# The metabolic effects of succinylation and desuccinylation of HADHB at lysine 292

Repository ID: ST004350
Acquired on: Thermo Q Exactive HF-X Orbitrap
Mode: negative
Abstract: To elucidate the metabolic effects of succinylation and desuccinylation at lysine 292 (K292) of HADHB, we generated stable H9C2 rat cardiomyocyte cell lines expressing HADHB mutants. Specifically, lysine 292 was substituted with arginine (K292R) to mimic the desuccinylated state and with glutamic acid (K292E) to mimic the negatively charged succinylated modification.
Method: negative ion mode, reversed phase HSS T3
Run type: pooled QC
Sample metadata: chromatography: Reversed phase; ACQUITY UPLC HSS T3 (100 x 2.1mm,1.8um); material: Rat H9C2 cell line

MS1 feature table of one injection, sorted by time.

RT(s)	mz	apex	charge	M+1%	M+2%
366	570.285	7.3e5	-	-	-
366	145.086	6.5e5	-	-	-
366	98.024	5.0e5	-	-	-
367	225.062	1.1e6	-	-	-
367	124.039	7.8e5	-	-	-
367	179.107	7.7e5	-	-	-
367	253.092	6.7e5	-	-	-
367	248.581	5.2e5	-	-	-
368	377.012	4.4e6	-	-	-
368	201.148	2.4e6	-	-	-
368	234.976	1.6e6	-	-	-
368	571.288	1.4e6	-	-	-
368	180.066	1.3e6	-	-	-
368	155.070	1.2e6	-	-	-
368	745.502	7.9e5	-	-	-
368	236.970	5.6e5	-	-	-
368	221.153	5.0e6	-	-	-
368	220.147	2.7e6	-	-	-
368	329.153	2.1e6	-	-	-
368	329.233	1.4e6	-	-	-
368	235.134	9.0e5	-	-	-
368	146.045	8.3e5	-	-	-
368	831.596	6.5e5	-	-	-
368	127.014	6.2e5	-	-	-
369	447.133	1.2e6	-	-	-
369	122.024	8.4e5	-	-	-
369	149.046	6.6e5	-	-	-
370	283.111	2.0e6	-	-	-
370	804.584	1.8e6	-	-	-
370	92.927	1.3e6	-	-	-
370	159.102	1.1e6	-	-	-
370	171.027	8.0e5	-	-	-
370	572.293	6.8e5	-	-	-
371	137.023	1.6e6	-	-	-
371	237.109	1.6e6	-	-	-
371	323.149	1.0e6	-	-	-
371	400.229	9.3e5	-	-	-
371	474.688	8.8e5	-	-	-
371	185.081	7.8e5	-	-	-
371	583.379	6.4e5	-	-	-
371	796.548	6.2e5	-	-	-
371	125.096	5.8e5	-	-	-
371	112.039	4.7e5	-	-	-
371	95.024	4.6e5	-	-	-
371	149.060	6.3e6	1	11	-
371	298.166	5.5e6	1	15	-
371	176.144	1.8e6	-	-	-
371	225.051	1.3e6	-	-	-
371	205.071	1.1e6	-	-	-
371	229.214	9.7e5	-	-	-
371	277.033	8.8e5	-	-	-
371	197.154	7.8e5	-	-	-
371	116.937	6.6e5	-	-	-
371	764.610	6.6e5	-	-	-
371	151.039	6.5e5	-	-	-
371	177.039	6.1e5	-	-	-
371	118.968	5.9e5	-	-	-
372	251.164	6.0e6	1	19	-
372	191.107	3.5e6	-	-	-
372	526.293	2.4e6	-	-	-
372	269.176	1.4e6	-	-	-
372	249.149	1.2e6	-	-	-
372	257.080	1.1e6	-	-	-
372	467.167	1.0e6	-	-	-
372	738.536	9.6e5	-	-	-
372	351.183	9.2e5	-	-	-
372	532.268	8.5e5	-	-	-
372	172.142	8.2e5	-	-	-
372	284.195	6.9e5	-	-	-
372	689.555	6.7e5	-	-	-
373	473.218	4.2e6	1	27	-
373	233.103	3.2e6	-	-	-
373	239.047	1.5e6	-	-	-
373	272.168	9.6e5	-	-	-
373	869.601	8.6e5	-	-	-
373	91.021	7.4e5	-	-	-
373	779.568	7.4e5	-	-	-
373	542.240	6.4e5	-	-	-
373	159.938	6.2e5	-	-	-
373	330.134	6.0e5	-	-	-
373	301.201	5.7e5	-	-	-
374	293.124	1.8e6	-	-	-
374	496.269	1.7e6	-	-	-
374	747.516	1.3e6	-	-	-
374	141.091	8.9e5	-	-	-
374	761.499	5.7e5	-	-	-
374	741.530	4.8e5	-	-	-
374	395.244	3.5e6	-	-	-
374	208.061	1.6e6	-	-	-
374	215.129	1.1e6	-	-	-
374	759.562	1.1e6	-	-	-
374	277.090	9.2e5	-	-	-
374	339.218	8.9e5	-	-	-
374	485.683	8.8e5	-	-	-
374	185.154	8.1e5	-	-	-
374	282.251	6.9e5	-	-	-
374	814.562	6.9e5	-	-	-
374	431.222	6.8e5	-	-	-
374	123.008	6.1e5	-	-	-
374	417.321	5.4e5	-	-	-
374	223.170	5.3e5	-	-	-
374	857.519	4.7e5	-	-	-
375	200.011	3.8e6	-	-	-
375	301.159	2.9e6	1	20	-
375	202.008	1.5e6	-	-	-
375	257.121	1.1e6	-	-	-
375	725.525	9.9e5	-	-	-
375	219.139	9.4e5	-	-	-
375	291.124	9.4e5	-	-	-
375	125.023	9.0e5	-	-	-
375	201.957	8.1e5	-	-	-
375	85.003	6.3e5	-	-	-
376	283.191	3.0e6	-	-	-
376	601.322	1.4e6	-	-	-
376	210.076	1.0e6	-	-	-
376	325.181	8.8e5	-	-	-
376	253.217	4.8e5	-	-	-
377	169.122	6.3e6	1	13	-
377	247.170	3.5e6	-	-	-
377	307.155	2.5e6	-	-	-
377	885.550	1.7e6	1	51	-
377	279.159	1.5e6	-	-	-
377	843.592	1.4e6	-	-	-
377	224.165	1.1e6	-	-	-
377	434.212	1.0e6	-	-	-
377	253.075	1.0e6	-	-	-
377	203.143	9.3e5	-	-	-
377	313.078	8.5e5	-	-	-
377	487.288	5.4e5	-	-	-
377	456.336	5.4e6	-	-	-
377	309.170	5.1e6	1	19	-
377	223.133	3.0e6	-	-	-
377	373.044	2.8e6	-	-	-
377	394.304	2.2e6	-	-	-
377	465.316	1.7e6	-	-	-
377	209.118	1.7e6	-	-	-
377	299.186	1.5e6	-	-	-
377	431.286	1.2e6	-	-	-
377	527.313	1.1e6	-	-	-
377	316.257	8.6e5	-	-	-
377	433.011	7.5e5	-	-	-
377	127.075	5.5e5	-	-	-
378	211.035	6.2e6	-	-	-
378	714.512	8.7e5	-	-	-
379	343.213	3.1e6	1	24	-
379	789.535	4.5e5	-	-	-
380	840.577	3.9e6	1	58	-
380	842.596	2.9e6	-	-	-
380	243.195	2.6e6	-	-	-
380	793.578	2.4e6	-	-	-
380	375.023	2.2e6	-	-	-
380	248.080	1.4e6	-	-	-
380	538.317	1.3e6	-	-	-
380	376.024	1.1e6	-	-	-
380	88.003	7.2e5	-	-	-
380	672.491	6.1e5	-	-	-
380	816.577	5.5e6	-	-	-
380	369.203	2.3e6	-	-	-
380	247.097	2.1e6	-	-	-
380	867.595	1.3e6	-	-	-
380	357.012	1.3e6	-	-	-
380	864.571	1.2e6	-	-	-
380	269.138	9.0e5	-	-	-
380	141.009	6.6e5	-	-	-
380	152.002	6.0e5	-	-	-
380	265.181	5.8e5	-	-	-
380	313.201	5.1e5	-	-	-
381	597.305	5.3e6	-	-	-
381	139.039	4.6e6	-	-	-
381	465.168	4.2e6	1	23	38
381	766.544	3.5e6	-	-	-
381	429.192	2.1e6	-	-	-
381	217.087	1.9e6	-	-	-
381	621.301	1.6e6	-	-	-
381	219.102	1.4e6	-	-	-
381	269.249	9.2e5	-	-	-
381	181.122	9.1e5	-	-	-
381	125.096	8.3e5	-	-	-
382	452.276	5.5e6	1	30	-
382	794.547	1.8e6	-	-	-
382	467.064	1.7e6	-	-	-
382	739.539	1.0e6	-	-	-
382	674.508	9.0e5	-	-	-
382	796.548	8.3e5	-	-	-
382	90.955	7.6e5	-	-	-
382	223.015	6.9e5	-	-	-
383	220.162	4.7e6	-	-	-
383	437.339	4.3e6	1	25	-
383	424.248	4.2e6	-	-	-
383	716.525	3.0e6	1	39	-
383	193.123	2.1e6	-	-	-
383	744.552	1.8e6	-	-	-
383	315.135	1.6e6	-	-	-
383	111.080	1.6e6	-	-	-
383	740.522	1.5e6	-	-	-
383	698.516	1.4e6	-	-	-
383	351.216	1.3e6	-	-	-
383	834.526	1.2e6	-	-	-
383	869.601	1.1e6	-	-	-
383	271.154	1.1e6	-	-	-
383	133.013	9.0e5	-	-	-
383	99.044	7.9e5	-	-	-
383	571.325	5.8e6	1	31	-
383	242.144	5.5e6	-	-	-
383	271.191	5.3e6	-	-	-
383	464.313	5.0e6	-	-	-
383	159.135	2.8e6	-	-	-
383	217.143	2.6e6	-	-	-
383	550.313	1.8e6	-	-	-
383	768.540	1.6e6	-	-	-
383	788.536	1.5e6	-	-	-
383	101.060	1.4e6	-	-	-
383	697.466	1.3e6	-	-	-
383	281.175	8.6e5	-	-	-
383	208.134	8.2e5	-	-	-
383	159.611	7.2e5	-	-	-
384	723.515	4.9e6	-	-	-
384	687.546	2.5e6	-	-	-
384	179.107	2.5e6	-	-	-
384	481.313	2.4e6	-	-	-
384	227.201	2.4e6	-	-	-
384	233.117	2.2e6	-	-	-
384	701.528	1.3e6	-	-	-
384	161.136	1.1e6	-	-	-
384	329.152	8.9e5	-	-	-
384	374.045	8.2e5	-	-	-
384	84.620	7.5e5	-	-	-
385	311.223	4.5e6	-	-	-
385	194.082	4.4e6	-	-	-
385	751.548	3.2e6	-	-	-
385	767.547	2.3e6	-	-	-
385	309.279	1.3e6	-	-	-
385	205.123	1.2e6	-	-	-
385	171.066	1.1e6	-	-	-
385	89.027	1.0e6	-	-	-
385	118.303	9.6e5	-	-	-
385	764.610	9.0e5	-	-	-
386	215.164	3.4e6	-	-	-
386	866.595	2.4e6	-	-	-
386	225.007	1.6e6	-	-	-
386	453.010	1.5e6	-	-	-
386	777.574	1.3e6	-	-	-
386	249.185	1.2e6	-	-	-
386	353.233	1.1e6	-	-	-
386	435.250	1.1e6	-	-	-
386	759.562	1.1e6	-	-	-
386	337.132	9.7e5	-	-	-
386	147.029	8.7e5	-	-	-
386	435.001	8.5e5	-	-	-
386	636.150	8.4e5	-	-	-
386	179.034	8.1e5	-	-	-
386	806.585	7.8e5	-	-	-
386	792.571	6.1e6	-	-	-
386	466.329	3.3e6	-	-	-
386	776.561	3.1e6	-	-	-
386	778.562	2.3e6	-	-	-
386	582.374	2.3e6	-	-	-
386	868.612	2.3e6	-	-	-
386	726.543	1.6e6	-	-	-
386	447.064	1.5e6	-	-	-
386	847.618	1.2e6	-	-	-
386	349.216	9.5e5	-	-	-
386	492.346	8.0e5	-	-	-
386	283.154	8.0e5	-	-	-
386	448.066	7.2e5	-	-	-
386	474.688	6.7e5	-	-	-
386	733.552	6.2e5	-	-	-
387	285.207	6.4e6	1	17	-
387	311.185	5.9e6	1	30	-
387	525.306	5.1e6	-	-	-
387	774.545	4.4e6	-	-	-
387	763.593	4.3e6	-	-	-
387	742.540	3.3e6	1	47	-
387	820.604	3.2e6	-	-	-
387	804.569	2.9e6	-	-	-
387	724.525	2.9e6	1	33	-
387	789.609	2.7e6	-	-	-
387	868.599	2.5e6	-	-	-
387	193.159	1.7e6	-	-	-
387	510.285	1.2e6	-	-	-
387	243.009	9.9e5	-	-	-
387	787.597	8.0e5	-	-	-
387	241.037	7.7e5	-	-	-
387	209.154	5.8e5	-	-	-
388	764.538	4.4e6	1	51	101
388	817.578	2.7e6	-	-	-
388	242.081	2.7e6	-	-	-
388	161.059	2.6e6	-	-	-
388	413.229	2.2e6	-	-	-
388	146.036	2.1e6	-	-	-
388	737.537	2.1e6	-	-	-
388	380.279	2.0e6	-	-	-
388	598.310	1.7e6	-	-	-
388	267.196	1.2e6	-	-	-
388	527.300	1.2e6	-	-	-
388	290.175	9.9e5	-	-	-
388	169.086	8.4e5	-	-	-
388	235.097	6.8e5	-	-	-
388	307.191	6.5e5	-	-	-
388	197.118	5.5e5	-	-	-
389	255.197	5.1e6	1	19	-
389	178.123	3.4e6	-	-	-
389	239.076	3.3e6	-	-	-
389	253.144	2.5e6	-	-	-
389	78.958	2.5e6	-	-	-
389	167.020	2.4e6	-	-	-
389	576.334	1.6e6	-	-	-
389	752.545	1.5e6	-	-	-
389	149.009	1.3e6	-	-	-
389	759.574	1.2e6	-	-	-
389	474.260	1.2e6	-	-	-
389	133.065	1.0e6	-	-	-
389	251.113	9.7e5	-	-	-
389	389.074	3.3e6	1	36	23
389	197.096	1.7e6	-	-	-
389	408.252	1.6e6	-	-	-
389	830.593	1.4e6	1	67	83
389	265.129	1.2e6	-	-	-
389	233.104	6.4e5	-	-	-
389	287.223	6.4e5	-	-	-
390	293.161	6.2e6	1	26	-
390	327.218	2.4e6	1	20	-
390	403.363	1.5e6	-	-	-
390	247.218	1.5e6	-	-	-
390	425.052	1.4e6	-	-	-
390	688.546	1.2e6	-	-	-
390	253.180	1.0e6	-	-	-
390	102.019	1.0e6	-	-	-
390	870.620	8.0e5	-	-	-
390	357.228	6.4e5	-	-	-
391	267.160	1.9e6	-	-	-
391	242.212	1.8e6	-	-	-
391	720.495	1.8e6	-	-	-
391	181.159	1.4e6	-	-	-
391	312.225	1.2e6	-	-	-
391	353.180	1.1e6	-	-	-
391	526.482	1.0e6	-	-	-
391	329.137	9.6e5	-	-	-
391	177.038	8.9e5	-	-	-
391	315.178	8.8e5	-	-	-
391	610.245	6.3e5	-	-	-
392	225.149	4.1e6	1	16	-
392	523.287	4.0e6	-	-	-
392	235.169	1.7e6	-	-	-
392	253.217	1.5e6	-	-	-
392	414.358	9.4e5	-	-	-
392	779.568	9.2e5	-	-	-
392	158.082	6.1e5	-	-	-
392	124.039	5.4e5	-	-	-
392	528.283	2.7e6	1	28	49
392	413.197	2.5e6	-	-	-
392	805.577	1.0e6	-	-	-
392	112.998	5.0e5	-	-	-
393	231.160	6.1e6	1	15	-
393	263.164	3.7e6	1	20	-
393	208.097	2.3e6	-	-	-
393	767.536	1.8e6	-	-	-
393	257.211	1.7e6	-	-	-
393	775.552	1.6e6	-	-	-
393	271.228	8.7e5	-	-	-
393	741.530	7.7e5	-	-	-
394	325.201	2.5e6	-	-	-
394	207.139	1.7e6	-	-	-
394	304.237	1.2e6	-	-	-
394	299.222	8.0e5	-	-	-
395	888.629	3.4e6	-	-	-
395	570.322	1.9e6	-	-	-
395	225.051	1.6e6	-	-	-
395	736.526	1.4e6	-	-	-
395	256.191	1.3e6	-	-	-
395	752.555	1.3e6	1	53	-
395	474.287	1.1e6	-	-	-
395	249.185	9.2e5	-	-	-
395	98.830	8.6e5	-	-	-
395	477.313	7.6e5	-	-	-
395	125.073	7.5e5	-	-	-
395	225.062	6.8e5	-	-	-
395	97.040	6.5e5	-	-	-
395	454.323	3.5e6	-	-	-
395	540.327	2.7e6	1	39	-
395	700.532	2.5e6	1	50	-
395	433.283	2.1e6	-	-	-
395	775.541	2.0e6	-	-	-
395	438.263	1.6e6	-	-	-
395	777.562	1.2e6	-	-	-
395	98.826	1.1e6	-	-	-
395	219.139	1.0e6	-	-	-
395	297.207	9.5e5	-	-	-
395	279.232	8.6e5	-	-	-
395	131.070	6.1e5	-	-	-
396	241.180	6.2e6	-	-	-
396	286.184	5.2e6	1	22	-
396	223.133	1.8e6	-	-	-
396	211.080	9.4e5	-	-	-
396	180.989	7.8e5	-	-	-
396	194.988	7.1e5	-	-	-
397	183.138	5.2e6	-	-	-
397	626.344	3.3e6	-	-	-
397	275.165	2.2e6	-	-	-
397	346.228	1.9e6	-	-	-
